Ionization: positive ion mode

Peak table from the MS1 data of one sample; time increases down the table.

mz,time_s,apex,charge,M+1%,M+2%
272.967,36,2.9e4,-,-,-
205.020,36,2.8e4,1,24,16
237.989,36,2.1e4,-,-,-
156.020,36,1.6e4,2,15,-
295.061,36,1.6e4,-,-,-
138.671,36,1.3e4,-,-,-
120.019,36,1.3e4,1,8,-
247.138,36,1.3e4,-,-,-
236.970,36,1.1e4,-,-,-
117.518,36,1.0e4,-,-,-
288.028,36,9.6e3,-,-,-
401.059,36,9.6e3,-,-,-
224.039,36,9.2e3,-,-,-
341.057,36,8.4e3,1,30,-
239.006,36,7.5e3,-,-,-
94.039,36,7.3e3,-,-,-
327.002,36,6.5e3,-,-,-
216.017,36,6.3e3,-,-,-
88.000,36,5.6e3,-,-,-
360.014,36,4.4e3,2,31,-
108.513,36,9.0e3,-,-,-
292.000,36,7.5e3,2,24,-
499.026,37,5.5e3,-,-,-
332.075,37,9.1e3,-,-,-
104.106,38,1.5e4,1,7,-
404.015,38,4.8e3,-,-,-
347.024,38,4.5e3,-,-,-
229.155,39,1.1e4,1,21,-
258.943,39,6.3e3,-,-,-
247.041,40,5.0e3,-,-,-
282.119,40,2.5e4,1,11,-
150.077,40,8.3e3,-,-,-
203.150,40,5.7e3,-,-,-
247.044,40,4.9e3,-,-,-
281.017,40,4.5e3,-,-,-
405.208,40,1.1e4,1,16,-
125.515,41,5.9e3,-,-,-
227.032,41,5.3e3,-,-,-
202.517,41,4.3e3,-,-,-
130.050,41,3.3e4,-,-,-
110.034,41,2.7e4,-,-,-
232.013,41,1.2e4,-,-,-
320.029,41,9.3e3,-,-,-
250.025,41,8.3e3,-,-,-
269.529,41,8.1e3,-,-,-
343.020,41,8.0e3,1,18,-
172.014,41,6.9e3,-,-,-
223.032,41,5.7e3,2,19,-
181.021,41,5.0e3,-,-,-
296.029,41,4.6e3,-,-,-
366.036,41,4.5e3,-,-,-
135.029,41,4.4e3,-,-,-
241.153,41,1.1e4,1,16,-
288.962,41,8.8e3,-,-,-
255.003,41,7.6e3,-,-,-
290.136,41,6.9e3,1,18,-
278.020,41,6.3e3,-,-,-
84.043,41,5.0e3,-,-,-
209.021,41,4.9e3,-,-,-
258.031,41,4.6e3,-,-,-
273.038,42,7.7e3,-,-,-
167.996,42,5.5e3,-,-,-
241.156,42,1.1e4,-,-,-
249.152,44,5.2e3,-,-,-
165.047,44,5.1e3,-,-,-
128.951,44,1.9e4,-,-,-
167.011,44,5.1e3,-,-,-
258.943,44,4.5e3,-,-,-
141.959,45,3.0e4,-,-,-
203.034,46,5.1e3,-,-,-
151.034,46,4.3e3,-,-,-
218.151,48,6.7e3,1,18,-
397.003,48,4.7e3,-,-,-
213.509,48,4.7e3,-,-,-
388.066,48,4.6e3,-,-,-
171.534,49,3.2e4,-,-,-
380.996,49,1.1e4,1,10,-
412.981,49,6.1e3,-,-,-
399.003,49,4.3e3,-,-,-
346.018,49,1.5e4,-,-,-
210.018,49,1.2e4,-,-,-
347.038,49,1.1e4,-,-,-
181.025,49,9.2e3,-,-,-
133.049,49,5.0e3,-,-,-
345.000,49,4.5e3,-,-,-
264.051,49,2.4e4,2,21,-
196.986,49,1.0e4,1,11,-
364.062,49,9.4e3,-,-,-
323.543,49,4.5e3,-,-,-
313.051,50,2.2e4,1,24,16
203.007,50,2.1e4,-,-,-
192.008,50,1.3e4,-,-,-
162.528,50,2.4e4,2,13,-
405.056,50,1.3e4,2,34,-
269.160,50,7.6e3,1,18,-
386.085,50,5.2e3,2,34,-
395.048,50,4.5e3,-,-,-
573.098,51,1.1e4,1,26,9
590.090,51,6.0e3,1,21,-
373.558,51,5.9e3,2,40,-
251.084,51,5.6e3,-,-,-
213.122,51,4.6e3,-,-,-
625.064,51,4.6e3,1,37,-
283.024,51,1.6e4,1,10,-
527.093,51,8.1e3,1,19,-
708.166,51,5.7e3,1,31,-
241.153,51,4.6e3,-,-,-
448.116,51,4.5e3,-,-,-
562.066,51,6.2e3,1,41,19
746.111,51,4.9e3,1,33,-
510.099,51,4.8e3,-,-,-
483.078,51,4.4e3,-,-,-
464.095,51,2.6e4,1,20,4
121.064,51,1.6e4,1,9,-
683.121,51,4.8e3,1,32,-
204.062,52,2.1e4,1,10,-
118.064,52,1.7e4,-,-,-
109.064,52,5.3e3,-,-,-
117.056,52,5.0e3,-,-,-
510.105,52,4.3e3,-,-,-
401.100,52,1.5e4,1,19,-
317.998,52,1.1e4,-,-,-
250.054,52,5.6e3,-,-,-
103.054,52,5.2e3,-,-,-
77.038,52,4.4e3,-,-,-
220.026,52,6.1e3,-,-,-
349.985,52,5.1e3,-,-,-
134.116,53,4.8e3,-,-,-
324.075,54,5.2e3,-,-,-
137.045,54,3.3e4,1,7,-
322.075,54,7.4e3,-,-,-
360.021,54,5.9e3,-,-,-
331.000,55,5.1e3,-,-,-
247.048,55,1.2e4,-,-,-
173.030,55,1.1e4,1,22,-
344.057,55,8.1e3,-,-,-
360.027,55,6.5e3,-,-,-
240.975,55,6.5e3,-,-,-
205.995,55,4.9e3,-,-,-
233.043,55,4.8e3,-,-,-
274.097,55,4.7e3,-,-,-
132.102,55,3.4e4,1,9,-
86.096,55,3.3e4,1,6,-
272.956,55,7.0e3,-,-,-
202.037,55,5.7e3,-,-,-
204.978,55,4.3e3,-,-,-
240.972,56,5.9e3,-,-,-
180.515,56,4.4e3,-,-,-
215.093,57,8.0e3,-,-,-
233.112,58,1.9e4,-,-,-
273.955,58,7.7e3,-,-,-
79.018,58,5.9e3,-,-,-
118.122,58,5.0e3,-,-,-
176.037,58,1.1e4,-,-,-
255.945,58,5.1e3,-,-,-
385.128,59,1.4e4,-,-,-
267.056,60,6.8e3,-,-,-
319.153,60,2.4e4,-,-,-
234.065,60,1.1e4,-,-,-
364.138,60,1.1e4,-,-,-
360.178,60,6.7e3,-,-,-
488.196,60,6.3e3,-,-,-
462.199,60,5.6e3,2,54,-
317.115,60,5.5e3,-,-,-
232.026,60,5.4e3,-,-,-
286.026,60,5.1e3,-,-,-
323.122,60,4.6e3,-,-,-
421.095,60,4.4e3,-,-,-
623.262,60,4.4e3,-,-,-
347.149,60,2.9e4,1,18,4
470.185,60,2.1e4,1,18,-
399.112,60,1.8e4,-,-,-
200.076,60,1.1e4,-,-,-
300.004,60,8.4e3,-,-,-
331.171,60,6.0e3,1,27,21
416.260,60,5.4e3,1,41,24
385.664,60,4.7e3,-,-,-
403.102,60,4.4e3,-,-,-
516.186,60,4.4e3,-,-,-
275.090,61,7.1e3,-,-,-
241.981,61,3.6e4,-,-,-
88.952,61,2.7e4,-,-,-
141.001,61,2.5e4,-,-,-
77.038,61,2.1e4,-,-,-
198.941,61,1.8e4,-,-,-
220.875,61,1.1e4,-,-,-
231.908,61,9.7e3,-,-,-
151.033,61,9.6e3,-,-,-
258.947,61,5.1e3,-,-,-
170.065,62,6.2e3,2,23,-
651.105,62,4.6e3,-,-,-
613.158,63,1.4e4,1,26,15
279.092,63,7.4e3,-,-,-
327.054,63,6.7e3,-,-,-
326.058,63,3.1e4,2,26,-
345.031,63,1.1e4,2,25,-
484.115,63,8.6e3,1,18,12
182.079,64,4.6e3,-,-,-
112.006,65,5.0e3,-,-,-
236.999,66,4.3e3,-,-,-
189.008,66,6.1e3,-,-,-
375.225,66,4.7e3,-,-,-
375.221,67,4.4e3,-,-,-
218.977,67,4.3e3,-,-,-
130.966,68,1.5e4,-,-,-
218.974,69,4.3e3,-,-,-
265.086,69,9.1e3,-,-,-
311.124,69,6.1e3,1,16,-
218.977,71,4.4e3,-,-,-
276.143,71,1.3e4,1,13,-
195.964,71,5.6e3,-,-,-
231.907,71,5.4e3,-,-,-
158.961,72,7.3e3,-,-,-
220.023,73,5.4e3,-,-,-
257.979,73,6.2e3,-,-,-
272.933,73,4.7e3,-,-,-
220.026,75,5.2e3,-,-,-
290.085,75,5.2e3,-,-,-
268.103,75,1.8e4,-,-,-
185.115,75,5.1e3,-,-,-
218.974,76,4.3e3,-,-,-
136.062,76,1.2e4,-,-,-
185.023,77,5.0e3,-,-,-
348.069,77,1.9e4,1,13,-
218.145,78,1.9e4,1,13,-
218.977,78,4.6e3,-,-,-
257.979,79,7.0e3,-,-,-
231.907,80,5.2e3,-,-,-
279.092,80,6.3e3,-,-,-
218.974,81,4.3e3,-,-,-
255.945,82,8.0e3,-,-,-
236.070,82,2.9e4,-,-,-
316.052,83,6.8e3,-,-,-
185.115,83,5.6e3,-,-,-
239.101,83,4.6e3,-,-,-
236.999,84,4.4e3,-,-,-
159.969,84,1.1e4,-,-,-
272.933,85,4.9e3,-,-,-
272.936,85,4.8e3,-,-,-
279.092,85,6.0e3,-,-,-
308.046,86,1.1e4,-,-,-
322.054,87,5.5e3,-,-,-
306.081,87,1.8e4,-,-,-
279.096,88,5.9e3,-,-,-
284.099,88,1.7e4,1,13,-
574.162,88,1.5e4,1,22,5
237.989,88,6.2e3,-,-,-
388.041,88,5.8e3,-,-,-
135.029,88,5.5e3,-,-,-
220.999,88,3.2e4,-,-,-
370.031,88,7.1e3,-,-,-
222.040,88,5.0e3,-,-,-
621.119,88,4.9e3,-,-,-
216.020,88,4.4e3,-,-,-
159.027,89,1.9e4,-,-,-
559.392,89,1.8e4,-,-,-
371.049,89,1.4e4,1,18,-
269.089,89,9.7e3,1,14,-
193.003,89,9.2e3,-,-,-
154.021,89,8.4e3,2,14,-
229.152,89,8.3e3,1,13,-
412.076,89,7.9e3,1,31,-
429.067,89,7.0e3,-,-,-
337.062,89,5.5e3,1,25,-
638.105,89,4.9e3,1,28,-
119.035,89,1.4e4,-,-,-
482.996,89,5.8e3,-,-,-
205.021,89,5.3e3,-,-,-
309.042,90,7.9e3,-,-,-
241.980,91,3.7e4,-,-,-
88.952,91,2.7e4,-,-,-
77.038,91,1.8e4,-,-,-
198.940,91,1.7e4,-,-,-
285.104,91,1.6e4,-,-,-
88.022,91,1.3e4,-,-,-
188.918,91,1.2e4,-,-,-
163.028,91,1.2e4,-,-,-
100.111,91,1.1e4,-,-,-
231.908,91,1.0e4,-,-,-
350.834,91,1.0e4,-,-,-
220.875,91,7.7e3,-,-,-
288.064,91,7.4e3,-,-,-
368.848,91,6.0e3,-,-,-
280.094,91,5.7e3,-,-,-
467.024,91,4.8e3,-,-,-
257.979,92,6.5e3,-,-,-
185.023,92,5.4e3,-,-,-
257.975,94,6.1e3,-,-,-
272.936,95,4.8e3,-,-,-
110.008,95,3.0e4,1,16,-
255.942,95,8.0e3,-,-,-
218.974,98,4.6e3,-,-,-
185.115,99,5.4e3,-,-,-
279.092,99,6.6e3,-,-,-
173.078,100,1.2e4,-,-,-
272.933,100,4.7e3,-,-,-
255.942,101,8.1e3,-,-,-
158.962,101,7.2e3,-,-,-
232.930,102,5.4e3,-,-,-
160.987,102,1.5e4,-,-,-
290.086,102,1.4e4,-,-,-
306.060,102,8.8e3,-,-,-
257.975,102,7.2e3,-,-,-
218.151,102,1.2e4,-,-,-
220.026,102,7.2e3,-,-,-
290.945,103,8.9e3,-,-,-
195.961,103,5.2e3,-,-,-
118.122,103,9.8e3,1,10,-
279.096,103,5.7e3,-,-,-
162.007,103,4.5e3,-,-,-
273.955,103,1.3e4,-,-,-
255.945,103,8.5e3,-,-,-
187.056,103,6.1e3,-,-,-
203.034,104,9.7e3,-,-,-
128.019,104,2.3e4,-,-,-
257.979,104,7.6e3,-,-,-
220.023,104,7.4e3,-,-,-
139.018,105,7.3e3,-,-,-
112.050,105,5.9e3,-,-,-
334.026,106,5.1e3,2,29,-
291.051,106,2.5e4,-,-,-
123.054,107,1.5e4,-,-,-
159.027,107,1.4e4,-,-,-
134.117,107,1.3e4,-,-,-
293.072,107,7.9e3,-,-,-
527.162,107,4.9e3,1,27,-
220.999,107,4.8e3,-,-,-
276.075,107,4.9e3,-,-,-
79.018,107,7.5e3,-,-,-
453.121,108,7.0e3,1,19,-
272.936,108,4.4e3,-,-,-
453.127,108,7.7e3,-,-,-
431.140,108,6.4e3,1,15,-
220.026,108,5.6e3,-,-,-
185.023,109,6.6e3,-,-,-
257.975,109,6.6e3,-,-,-
290.945,109,6.9e3,-,-,-
294.046,109,6.6e3,2,24,-
112.050,109,6.5e3,-,-,-
297.109,109,2.0e4,-,-,-
385.223,110,5.1e3,2,43,-
136.075,110,2.1e4,-,-,-
174.055,110,1.8e4,1,10,-
118.064,110,1.5e4,1,7,-
150.054,110,6.0e3,-,-,-
293.047,110,5.8e3,-,-,-
117.057,110,4.7e3,-,-,-
163.086,110,4.6e3,-,-,-
246.206,110,4.4e3,-,-,-
94.065,110,1.1e4,-,-,-
279.096,110,7.7e3,-,-,-
120.045,110,7.1e3,-,-,-
257.979,110,5.8e3,-,-,-
202.013,110,4.4e3,-,-,-
167.013,111,8.4e3,-,-,-
321.109,111,5.9e3,2,33,-
603.260,111,5.3e3,-,-,-
70.013,111,4.6e3,-,-,-
346.033,112,2.1e4,2,26,-
334.517,112,9.3e3,-,-,-
630.083,112,2.1e4,1,18,-
542.067,112,1.8e4,1,15,-
355.038,112,1.7e4,2,23,-
327.057,112,1.5e4,2,25,-
136.062,112,1.3e4,-,-,-
653.109,112,1.1e4,-,-,-
334.521,112,8.3e3,-,-,-
668.027,112,7.8e3,-,-,-
338.049,112,7.1e3,2,29,-
388.009,112,6.1e3,-,-,-
112.050,113,2.0e4,-,-,-
413.202,113,5.8e3,1,29,-
556.001,113,5.2e3,-,-,-
152.057,113,3.0e4,-,-,-
307.064,113,2.1e4,1,13,-
354.030,113,1.5e4,2,26,-
518.056,113,4.4e3,1,24,-
310.176,113,3.6e4,1,14,-
669.103,113,1.7e4,1,24,6
464.077,113,4.7e3,-,-,-
707.053,113,4.3e3,-,-,-
479.579,114,1.4e4,2,39,-
263.071,114,9.5e3,-,-,-
498.553,114,8.6e3,-,-,-
254.161,114,4.8e3,-,-,-
91.054,114,3.8e4,1,8,-
119.072,114,3.1e4,-,-,-
572.137,114,2.8e4,-,-,-
120.879,114,2.3e4,-,-,-
267.029,114,1.8e4,-,-,-
204.034,114,1.8e4,-,-,-
534.190,114,1.6e4,1,29,-
302.002,114,1.4e4,-,-,-
234.062,114,1.2e4,-,-,-
117.057,114,1.1e4,-,-,-
453.065,114,9.9e3,1,23,-
286.574,114,7.4e3,-,-,-
210.050,114,5.0e3,-,-,-
556.166,114,5.0e3,1,47,-
518.216,114,4.5e3,-,-,-
